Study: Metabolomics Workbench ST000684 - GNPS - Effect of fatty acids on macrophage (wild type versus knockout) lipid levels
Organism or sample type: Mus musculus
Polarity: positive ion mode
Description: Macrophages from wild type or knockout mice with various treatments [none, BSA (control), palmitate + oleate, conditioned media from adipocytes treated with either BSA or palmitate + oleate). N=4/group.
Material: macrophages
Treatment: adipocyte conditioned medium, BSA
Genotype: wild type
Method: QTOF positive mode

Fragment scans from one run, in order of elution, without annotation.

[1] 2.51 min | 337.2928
mz: 59.063 99.063 263.257 279.089 319.274 337.292
Abundance: 2595 136 158 141 69 10000

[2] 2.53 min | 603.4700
mz: 166.099 185.086 239.129 321.211 325.154 325.232 325.313 365.262 412.309 440.356 462.363 505.310 542.219 542.244 543.323 568.406 585.357 586.337
Abundance: 610 628 1408 10000 469 683 704 1334 480 794 1730 1223 772 551 1655 508 687 773

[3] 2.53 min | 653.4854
mz: 184.071 321.211 323.204 330.334 371.227 375.256 375.300 468.378 538.480 538.513 575.362 581.247 593.344 593.375 635.410 636.417 637.310 653.489
Abundance: 309 654 443 331 6885 574 371 710 783 1587 984 814 333 1210 1149 805 2637 10000

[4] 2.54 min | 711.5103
mz: 177.111 295.195 313.310 321.211 357.335 369.243 371.232 381.169 429.249 433.284 649.454 651.487 652.501 673.446 702.988 703.475 703.499 711.501
Abundance: 193 1062 112 507 105 193 137 103 980 132 249 10000 294 134 224 140 147 6489

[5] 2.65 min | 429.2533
mz: 59.062 173.007 221.144 295.195 309.209 369.130 369.236 380.319 383.321 383.336 394.247 411.256 412.168 412.351 429.251
Abundance: 333 163 128 9629 1060 144 1736 120 117 99 158 224 215 181 10000

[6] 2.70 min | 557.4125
mz: 59.063 89.060 133.086 177.111 279.093 279.291 301.135 313.316 371.228 372.231 428.258 436.770 451.274 453.195 539.316 548.898 549.417 557.419
Abundance: 133 421 511 266 322 119 188 168 756 522 147 170 144 173 118 1881 258 10000

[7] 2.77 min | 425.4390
mz: 84.081 124.121 135.114 285.297 286.298 297.259 298.261 315.264 316.272 334.283 351.342 352.354 365.315 390.306 390.326 408.322 408.408 425.437
Abundance: 173 171 214 159 224 133 388 228 775 146 220 410 141 386 117 2494 307 10000

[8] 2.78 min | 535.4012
mz: 89.061 133.084 177.110 221.137 251.052 309.200 363.172 398.038 403.207 406.243 419.228 475.291 475.309 475.334 475.377 518.353 526.882 535.401
Abundance: 535 597 429 370 271 383 237 435 312 251 255 271 533 271 271 283 2178 10000

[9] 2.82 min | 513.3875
mz: 59.062 89.062 133.085 177.111 301.133 321.211 327.214 328.198 379.166 384.235 395.248 453.200 453.213 496.369 504.873 504.889 505.386 513.380
Abundance: 1331 1425 2046 1042 1106 1048 948 1231 1608 1748 788 773 1245 1861 5356 3159 1336 10000

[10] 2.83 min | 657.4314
mz: 59.063 301.141 301.220 378.338 379.238 379.279 379.332 516.399 553.215 597.237
Abundance: 292 10000 168 114 171 3459 285 219 310 107

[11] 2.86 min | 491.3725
mz: 59.061 89.058 133.085 177.111 221.135 306.126 323.103 362.188 362.216 410.338 418.260 430.266 448.283 456.339 474.316 482.865 483.362 491.374
Abundance: 172 242 367 267 264 388 302 858 269 196 889 201 356 470 2050 1912 472 10000

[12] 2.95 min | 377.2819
mz: 59.063 81.071 123.115 149.023 171.079 173.094 211.111 213.126 214.954 217.052 225.129 256.963 261.042 317.019 342.310 360.263 360.320 362.262
Abundance: 391 365 1015 736 611 2295 356 454 436 1500 573 10000 1721 1050 1500 358 966 449

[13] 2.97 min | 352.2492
mz: 57.075 59.065 74.098 83.086 88.109 89.059 101.058 114.096 135.116 149.025 154.141 279.088 279.114 294.182 317.175 334.278 335.302 352.251
Abundance: 151 1060 10000 182 250 188 134 142 232 406 165 111 556 342 474 122 1871 9458

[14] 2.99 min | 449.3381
mz: 59.063 88.115 171.117 367.272 414.300 431.346 449.341
Abundance: 3564 370 61 133 142 96 10000

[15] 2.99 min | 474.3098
mz: 59.064 88.113 89.116 250.068 306.127 362.189 379.317 414.163 414.261 418.232 418.252 418.268 439.346 439.366 456.391 457.254 457.377 474.307
Abundance: 698 2954 506 1044 3599 6753 723 672 504 1097 1808 1013 4163 1927 529 2294 529 10000

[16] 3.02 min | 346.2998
mz: 69.072 97.100 98.985 113.097 174.991 176.988 185.160 199.170 252.992 286.182 305.242 311.220 311.258 329.005 329.264 329.287 329.304 346.300
Abundance: 592 596 1659 428 673 623 572 10000 499 555 1301 429 807 3225 1901 977 1017 2546

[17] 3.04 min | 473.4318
mz: 59.062 88.112 195.061 301.128 348.918 378.360 391.372 400.307 406.341 413.269 413.334 414.279 415.277 438.342 438.368 456.347 456.371 473.434
Abundance: 3005 10000 940 483 910 542 643 650 1357 3065 472 850 780 583 1919 1115 496 8233

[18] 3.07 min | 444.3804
mz: 59.063 185.114 309.210 310.212 335.308 345.282 363.289 363.308 367.332 377.329 384.248 395.318 409.374 426.359 426.382 427.347 427.373 444.379
Abundance: 2844 181 743 2040 199 217 219 213 211 255 467 631 393 247 264 368 673 10000

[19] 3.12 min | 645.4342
mz: 301.140 367.282 610.429 645.433
Abundance: 10000 1251 103 3557

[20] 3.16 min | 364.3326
mz: 57.072 71.088 81.069 95.086 97.101 109.101 149.024 151.097 253.252 254.255 255.259 273.271 323.226 327.290 328.295 329.295 346.304 347.307
Abundance: 270 184 147 212 125 153 177 286 469 598 1241 376 4932 693 407 10000 200 6685

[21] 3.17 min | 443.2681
mz: 123.117 256.264 309.211 322.311 323.226 324.229 341.239 378.372 383.249 425.374 443.268
Abundance: 256 559 4045 199 10000 236 160 124 2761 2051 5684

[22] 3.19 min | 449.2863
mz: 59.063 104.992 307.253 315.228 367.282 389.260 389.308 389.330 408.347 414.262 414.336 449.282
Abundance: 6856 751 315 592 10000 3644 124 148 133 164 128 3589

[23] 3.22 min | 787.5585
mz: 184.073 309.211 383.245 401.257 443.269 503.197 628.470 635.493 646.480 653.504 667.516 705.476 727.454 727.542 728.447 751.488 769.465 769.505
Abundance: 570 2098 825 587 10000 721 724 939 1098 1087 1549 262 583 5321 383 307 266 1128

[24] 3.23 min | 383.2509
mz: 301.142 323.226 323.311 324.225 365.327 383.253
Abundance: 1379 10000 391 145 182 2346

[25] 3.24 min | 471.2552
mz: 59.064 113.061 301.133 329.240 351.229 411.235 411.293 411.328 411.362 413.268 418.373 436.379 436.411 453.410 454.231 454.319 454.396 471.260
Abundance: 411 289 157 328 377 245 245 163 183 1199 432 567 210 214 621 128 171 10000

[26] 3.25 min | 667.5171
mz: 301.145 309.208 323.228 323.312 351.297 351.309 372.316 383.250 551.500 552.511 607.272 607.362 607.397 607.496 607.858 649.417 665.389 667.517
Abundance: 114 1226 2952 636 82 137 263 558 121 5254 173 152 119 4414 87 135 159 10000

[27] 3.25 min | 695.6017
mz: 184.076 301.140 329.241 350.315 351.309 367.288 411.238 413.272 489.361 578.684 579.544 580.537 635.399 635.466 635.486 635.518 677.449 677.482
Abundance: 291 325 430 451 3972 257 326 801 237 258 742 10000 338 338 709 270 1569 418

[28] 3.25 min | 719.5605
mz: 184.074 301.140 329.192 329.239 335.112 393.302 393.321 413.267 441.328 441.351 602.372 604.543 659.459 659.484 661.430 675.503 684.522 719.557
Abundance: 1422 275 287 2133 217 157 314 10000 249 249 388 2391 196 305 204 1314 414 5307

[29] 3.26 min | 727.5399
mz: 59.062 301.145 309.211 323.226 329.242 337.126 383.244 411.311 413.266 443.270 607.499 667.520 668.518 683.398 683.423 710.497 710.520 727.543
Abundance: 117 171 711 2681 179 193 562 114 286 1515 3938 10000 218 184 276 169 112 2220

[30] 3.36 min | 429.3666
mz: 59.063 88.111 314.279 362.316 369.213 380.327 394.231 394.253 394.331 394.344 394.381 411.350 412.242 412.325 412.357 412.385 427.853 429.369
Abundance: 5195 166 205 334 69 328 197 89 89 161 71 110 152 79 238 183 74 10000

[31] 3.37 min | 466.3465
mz: 59.063 253.128 294.311 365.228 406.232 406.295 406.354 408.294 413.297 413.343 431.322 434.359 448.313 448.388 449.137 449.379 449.403 466.351
Abundance: 1738 154 295 410 144 130 108 2184 153 109 267 112 159 136 159 630 326 10000

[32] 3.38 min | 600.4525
mz: 89.059 133.085 221.141 239.240 327.182 341.189 405.351 411.316 415.256 425.327 453.358 538.215 540.252 582.254 582.287 582.406 582.418 583.443
Abundance: 515 1400 464 327 4582 514 874 542 6485 7555 10000 310 699 564 403 403 1370 726

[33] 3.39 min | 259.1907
mz: 59.064 69.071 84.042 88.115 98.975 128.951 139.998 157.136 158.011 180.980 182.116 200.121
Abundance: 1315 427 314 723 4463 388 1519 429 10000 690 231 363

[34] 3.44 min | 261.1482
mz: 98.975 99.979 140.001 141.003 158.996 159.033 159.999 160.038 200.025 200.065 201.024 201.058 202.111 219.116 220.056 220.102 226.180 244.126
Abundance: 10000 2328 2477 1491 2259 2577 1229 1865 569 735 1282 2042 667 496 994 696 1360 785

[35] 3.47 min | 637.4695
mz: 89.061 117.091 133.085 177.112 221.139 265.166 341.346 353.216 355.792 358.365 359.367 385.374 502.815 503.320 620.462 628.953 629.458 637.467
Abundance: 266 66 424 331 159 98 126 69 71 85 109 94 126 70 70 1333 628 10000

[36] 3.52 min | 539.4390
mz: 59.063 261.110 261.127 405.226 413.269 457.331 463.240 479.206 479.269 479.338 481.259 494.455 495.329 498.289 507.393 521.276 522.396 522.448
Abundance: 2927 10000 2644 1545 1664 6233 1321 1343 9681 2799 2693 1364 1593 3084 3111 1401 1461 1637

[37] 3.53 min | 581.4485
mz: 59.063 88.113 184.075 191.152 301.136 302.144 303.146 309.089 441.325 463.261 476.226 487.393 521.246 521.281 521.346 563.455 563.502 581.451
Abundance: 935 201 124 452 1373 1897 1383 64 116 158 133 162 279 126 168 131 131 10000

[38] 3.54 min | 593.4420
mz: 89.060 133.085 155.097 177.113 221.137 243.152 265.169 309.193 341.336 450.281 458.787 564.361 576.416 584.929 585.434 591.376 591.564 593.442
Abundance: 272 527 76 367 195 65 93 97 91 151 236 80 96 1726 538 72 70 10000

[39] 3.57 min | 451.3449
mz: 59.062 60.064 60.083 123.113 149.023 167.036 173.075 263.197 301.136 363.289 392.276 393.290 419.343 419.386 433.353 433.389 434.332 451.345
Abundance: 2578 449 347 92 247 75 186 81 130 119 231 99 85 77 104 147 156 10000

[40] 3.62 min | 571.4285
mz: 89.062 133.086 177.112 199.125 221.142 243.161 265.162 341.344 372.223 385.351 385.369 413.267 428.266 436.778 562.913 563.416 569.613 571.429
Abundance: 415 707 504 120 219 169 148 200 119 137 213 1029 288 129 2412 451 148 10000

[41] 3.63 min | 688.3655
mz: 105.069 149.023 150.028 167.033 279.158 280.162 391.284 392.287 393.289 431.230 503.311 511.253 547.434 549.272 551.286 653.435 671.342 688.371
Abundance: 473 1488 509 602 886 1173 1785 3311 2812 2159 1241 668 652 1345 3311 511 5410 10000

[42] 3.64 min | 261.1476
mz: 98.975 99.010 99.978 99.986 140.000 141.005 158.996 159.031 160.033 201.020 201.051 201.067 220.089 226.156 244.190
Abundance: 10000 1787 2842 1795 3719 2133 1105 9650 5113 1273 1697 1698 444 450 936

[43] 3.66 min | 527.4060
mz: 59.064 89.062 133.085 177.110 221.139 265.165 341.348 384.230 385.366 392.745 407.350 509.399 510.359 510.388 517.235 518.884 519.393 527.403
Abundance: 343 516 808 657 550 268 271 779 180 327 369 331 186 434 375 3535 474 10000

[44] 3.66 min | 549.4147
mz: 89.060 133.085 177.110 204.978 221.143 265.171 317.108 353.223 377.111 384.345 385.381 415.247 489.252 532.405 540.901 540.960 541.405 549.415
Abundance: 522 567 296 295 223 305 787 282 255 257 368 229 1643 346 2454 392 458 10000

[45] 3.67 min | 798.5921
mz: 113.133 149.023 167.034 261.148 279.159 391.284 397.290 398.298 408.311 435.273 613.485 780.517 780.560
Abundance: 199 2078 711 372 941 10000 176 164 378 103 104 386 106

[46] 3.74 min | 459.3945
mz: 59.063 69.046 88.114 181.086 301.138 316.187 370.348 391.277 392.355 398.292 398.996 399.285 399.321 401.351 424.380 441.409 442.354 459.395
Abundance: 5010 932 392 149 1753 310 122 230 367 127 127 275 137 265 283 233 662 10000

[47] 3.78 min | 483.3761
mz: 59.062 89.061 133.085 177.114 221.137 270.282 340.208 349.245 423.325 442.336 448.400 459.278 465.413 466.351 466.384 474.863 475.370 483.377
Abundance: 260 572 760 413 267 523 693 710 3032 366 250 293 436 372 255 3911 526 10000

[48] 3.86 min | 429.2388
mz: 59.063 88.114 95.089 161.130 295.194 320.307 324.974 366.336 380.332 383.318 388.341 394.341 394.379 411.309 411.359 412.349 412.395 429.239
Abundance: 468 108 89 81 156 249 82 70 278 187 72 382 334 92 129 268 185 10000

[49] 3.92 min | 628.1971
mz: 207.029 223.062 266.998 281.052 297.082 341.015 355.069 355.211 371.101 413.263 429.093 439.350 445.121 453.360 481.399 593.159 611.183 628.196
Abundance: 637 2252 2262 1779 822 1741 8428 1255 10000 460 1063 441 3120 2253 497 583 592 9370

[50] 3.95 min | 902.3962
mz: 571.164 649.211 689.242 729.274 767.289 807.321 882.542 885.367 886.368 887.087 887.324 887.764 902.394
Abundance: 142 475 536 213 1270 1051 198 10000 1621 111 498 1450 1122

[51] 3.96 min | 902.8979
mz: 649.212 650.215 689.243 690.247 767.289 768.293 807.322 808.324 883.540 885.367 886.370 887.370 902.897
Abundance: 254 247 299 297 681 914 475 753 133 5713 10000 478 340

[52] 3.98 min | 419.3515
mz: 143.084 149.022 157.103 159.115 173.133 193.195 205.192 229.197 239.179 253.197 271.244 289.253 293.176 355.329 365.323 383.332 401.337 419.354
Abundance: 341 634 446 485 335 416 347 388 485 764 587 485 488 894 7627 10000 2018 2847

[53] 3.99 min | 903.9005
mz: 650.214 651.219 690.246 691.251 767.289 768.294 769.297 808.324 809.327 885.368 886.370 887.373 888.375 902.393 903.899
Abundance: 190 131 243 179 160 614 662 359 549 964 5371 10000 797 125 275

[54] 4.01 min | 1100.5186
mz: 391.283 768.300 807.326 885.362 886.369 887.366 887.401 888.361 902.362 902.399 903.387 904.861 905.371 905.846 905.874 907.349 908.356 909.362
Abundance: 515 471 370 8696 7832 663 485 203 204 870 375 762 1547 273 456 10000 6187 600

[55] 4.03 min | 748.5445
mz: 184.074 607.458 730.540 746.197 748.548
Abundance: 1615 97 2037 100 10000

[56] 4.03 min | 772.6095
mz: 133.085 184.073 299.198 364.261 373.242 409.251 531.410 595.482 613.480 631.473 631.496 654.416 736.480 736.520 754.504 754.552 755.582 772.611
Abundance: 209 1497 207 614 333 227 291 245 869 265 617 994 721 342 2336 269 1012 10000

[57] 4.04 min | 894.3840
mz: 503.454 504.461 649.198 689.249 690.246 767.289 768.295 769.312 807.319 807.350 808.322 808.347 883.545 885.369 886.374 887.379 894.381
Abundance: 118 178 163 262 211 766 601 114 389 254 367 117 102 9707 10000 1442 1218

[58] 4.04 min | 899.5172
mz: 509.362 639.501 885.358 890.384 891.317 891.379 892.372 893.347
Abundance: 558 625 123 860 553 10000 2275 369

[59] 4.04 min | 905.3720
mz: 691.249 769.300 770.300 809.327 810.332 885.373 886.373 887.375 888.380
Abundance: 114 275 484 178 401 1025 1132 640 10000

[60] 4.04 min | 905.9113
mz: 652.217 692.254 768.293 769.306 770.299 771.304 808.333 809.317 810.330 811.331 885.373 886.374 887.373 888.380 889.383 902.402 903.410 904.404
Abundance: 160 152 292 298 459 338 234 182 345 257 2515 4236 2849 4543 10000 152 306 173
